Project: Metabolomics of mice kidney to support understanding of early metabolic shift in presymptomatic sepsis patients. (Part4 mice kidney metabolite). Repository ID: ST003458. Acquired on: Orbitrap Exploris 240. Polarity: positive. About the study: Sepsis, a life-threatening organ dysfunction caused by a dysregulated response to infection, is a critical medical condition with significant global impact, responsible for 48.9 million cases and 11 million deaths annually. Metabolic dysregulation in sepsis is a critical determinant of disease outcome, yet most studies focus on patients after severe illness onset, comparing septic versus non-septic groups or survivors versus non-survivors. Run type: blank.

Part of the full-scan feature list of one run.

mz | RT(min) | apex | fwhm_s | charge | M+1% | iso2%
289.237 | 9.91 | 1.8e5 | 5 | - | - | -
213.160 | 9.91 | 7.1e4 | 9 | - | - | -
311.220 | 9.92 | 1.3e5 | 7 | - | - | -
513.388 | 9.92 | 1.1e5 | 11 | - | - | -
183.174 | 9.92 | 9.1e4 | 33 | - | - | -
256.300 | 9.92 | 7.5e4 | 7 | - | - | -
276.290 | 9.93 | 1.3e5 | 3 | - | - | -
658.475 | 9.93 | 1.0e5 | 3 | 1 | 60 | -
287.149 | 9.93 | 8.9e4 | 10 | - | - | -
135.117 | 9.93 | 8.0e4 | 22 | - | - | -
197.154 | 9.93 | 7.6e4 | 17 | - | - | -
243.195 | 9.94 | 1.8e5 | 10 | - | - | -
614.448 | 9.94 | 1.4e5 | 3 | - | - | -
237.221 | 9.94 | 1.0e5 | 8 | - | - | -
285.298 | 9.94 | 7.4e4 | 13 | - | - | -
153.127 | 9.94 | 7.2e4 | 9 | - | - | -
295.226 | 9.94 | 6.6e4 | 10 | - | - | -
285.242 | 9.95 | 3.3e5 | 8 | - | - | -
329.211 | 9.95 | 1.7e5 | 4 | - | - | -
127.112 | 9.95 | 1.5e5 | 7 | - | - | -
570.422 | 9.95 | 1.4e5 | 3 | - | - | -
356.352 | 9.95 | 1.4e5 | 4 | - | - | -
131.070 | 9.95 | 6.7e4 | 5 | - | - | -
225.185 | 9.96 | 7.8e4 | 19 | - | - | -
760.464 | 9.96 | 7.0e4 | 10 | - | - | -
420.319 | 9.96 | 7.0e4 | 13 | - | - | -
326.147 | 9.96 | 6.3e4 | 11 | - | - | -
548.453 | 9.96 | 5.8e4 | 3 | - | - | -
445.120 | 9.97 | 2.2e5 | 3 | - | - | -
526.395 | 9.97 | 1.4e5 | 4 | - | - | -
332.860 | 9.97 | 8.8e4 | 69 | - | - | -
804.490 | 9.97 | 7.6e4 | 9 | - | - | -
438.379 | 9.97 | 7.0e4 | 16 | - | - | -
371.101 | 9.98 | 2.2e5 | 4 | - | - | -
297.083 | 9.98 | 2.0e5 | 4 | - | - | -
480.157 | 9.98 | 2.0e5 | 4 | - | - | -
223.064 | 9.98 | 1.4e5 | 5 | - | - | -
482.369 | 9.98 | 1.1e5 | 4 | - | - | -
438.343 | 9.98 | 1.1e5 | 3 | - | - | -
99.080 | 9.98 | 8.0e4 | 49 | - | - | -
526.432 | 9.98 | 7.5e4 | 30 | - | - | -
193.143 | 9.98 | 6.9e4 | 14 | - | - | -
67.054 | 9.98 | 6.6e4 | 7 | - | - | -
281.210 | 9.98 | 5.5e4 | 7 | - | - | -
470.812 | 9.99 | 7.2e4 | 7 | - | - | -
270.279 | 9.99 | 5.7e4 | 4 | - | - | -
359.243 | 10.00 | 1.1e5 | 47 | - | - | -
127.075 | 10.00 | 6.5e4 | 10 | - | - | -
103.075 | 10.00 | 6.3e4 | 7 | - | - | -
315.134 | 10.00 | 6.3e4 | 6 | - | - | -
89.964 | 10.00 | 5.6e4 | 7 | - | - | -
358.241 | 10.02 | 1.4e5 | 8 | - | - | -
491.374 | 10.02 | 8.9e4 | 12 | - | - | -
261.242 | 10.03 | 7.1e4 | 4 | - | - | -
367.251 | 10.04 | 1.7e5 | 3 | - | - | -
400.342 | 10.04 | 1.3e5 | 4 | - | - | -
175.090 | 10.04 | 8.7e4 | 69 | - | - | -
141.001 | 10.04 | 5.9e4 | 5 | - | - | -
233.175 | 10.04 | 5.2e4 | 5 | - | - | -
353.230 | 10.05 | 3.7e5 | 9 | 1 | 23 | -
294.241 | 10.05 | 2.9e5 | 5 | - | - | -
198.185 | 10.05 | 9.5e4 | 44 | - | - | -
348.275 | 10.05 | 8.0e4 | 9 | - | - | -
469.296 | 10.05 | 7.6e4 | 13 | - | - | -
144.983 | 10.05 | 6.2e4 | 14 | - | - | -
258.214 | 10.06 | 9.2e4 | 69 | - | - | -
535.336 | 10.06 | 8.7e4 | 22 | - | - | -
183.138 | 10.06 | 7.8e4 | 37 | - | - | -
653.407 | 10.06 | 6.4e4 | 6 | - | - | -
350.947 | 10.06 | 6.0e4 | 10 | - | - | -
309.240 | 10.07 | 1.2e5 | 27 | - | - | -
637.468 | 10.07 | 7.3e4 | 6 | - | - | -
85.101 | 10.07 | 6.6e4 | 12 | - | - | -
88.039 | 10.07 | 6.2e4 | 8 | - | - | -
221.190 | 10.08 | 7.6e4 | 5 | - | - | -
285.206 | 10.08 | 5.9e4 | 22 | - | - | -
193.122 | 10.09 | 7.1e4 | 6 | - | - | -
111.080 | 10.09 | 6.7e4 | 11 | - | - | -
215.126 | 10.09 | 5.6e4 | 4 | - | - | -
229.143 | 10.09 | 5.4e4 | 7 | - | - | -
255.158 | 10.10 | 7.6e4 | 17 | - | - | -
469.329 | 10.10 | 7.4e4 | 21 | - | - | -
207.159 | 10.10 | 6.3e4 | 11 | - | - | -
237.185 | 10.11 | 7.6e4 | 5 | - | - | -
213.160 | 10.11 | 7.5e4 | 23 | - | - | -
154.123 | 10.11 | 7.0e4 | 4 | - | - | -
174.962 | 10.11 | 6.7e4 | 17 | - | - | -
360.363 | 10.13 | 1.8e5 | 5 | - | - | -
434.853 | 10.13 | 8.9e4 | 35 | - | - | -
564.359 | 10.13 | 6.9e4 | 12 | - | - | -
220.935 | 10.13 | 6.8e4 | 24 | - | - | -
268.227 | 10.13 | 6.6e4 | 5 | - | - | -
70.073 | 10.13 | 6.6e4 | 4 | - | - | -
143.107 | 10.13 | 6.1e4 | 4 | - | - | -
199.133 | 10.13 | 5.8e4 | 17 | - | - | -
265.216 | 10.13 | 5.1e4 | 4 | - | - | -
513.322 | 10.14 | 9.5e4 | 49 | - | - | -
649.304 | 10.14 | 8.8e4 | 21 | - | - | -
239.200 | 10.14 | 7.2e4 | 9 | - | - | -
185.154 | 10.14 | 6.6e4 | 5 | - | - | -
